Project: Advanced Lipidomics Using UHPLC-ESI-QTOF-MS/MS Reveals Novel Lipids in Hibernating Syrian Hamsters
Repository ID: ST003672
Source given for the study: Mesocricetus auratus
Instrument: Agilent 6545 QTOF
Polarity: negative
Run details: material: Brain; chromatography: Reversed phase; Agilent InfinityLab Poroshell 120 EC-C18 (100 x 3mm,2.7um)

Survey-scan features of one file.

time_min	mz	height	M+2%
11.46	936.639	1.3e3	-
11.46	1046.672	6.9e2	-
11.48	868.613	3.6e3	-
11.48	701.534	1.2e3	-
11.48	978.645	9.0e2	-
11.48	914.602	8.9e2	-
11.48	854.649	7.6e2	-
11.49	896.642	3.4e3	18
11.49	768.554	2.7e3	-
11.49	656.581	9.3e2	-
11.49	886.577	8.7e2	47
11.50	466.309	3.0e3	-
11.50	297.278	1.1e3	-
11.50	1094.637	8.7e2	-
11.50	871.622	7.0e2	-
11.50	783.514	8.6e2	-
11.51	922.658	1.4e3	-
11.51	773.582	8.6e2	-
11.51	772.585	7.7e2	-
11.51	944.601	7.7e2	-
11.51	870.621	7.6e2	-
11.51	1070.638	6.8e2	-
11.51	1026.604	6.3e2	-
11.52	988.636	3.9e3	25
11.52	876.573	2.2e3	-
11.52	932.647	2.2e3	20
11.52	1634.227	1.4e3	54
11.52	1174.632	1.4e3	28
11.52	866.650	1.0e3	-
11.52	800.542	8.4e2	-
11.52	677.571	7.7e2	-
11.53	651.521	3.9e3	-
11.53	822.579	2.3e3	-
11.53	850.599	1.3e3	-
11.53	887.499	8.2e2	-
11.53	739.565	1.0e3	-
11.53	824.580	9.6e2	-
11.53	958.575	7.5e2	-
11.53	829.599	6.8e2	-
11.53	168.971	6.0e2	-
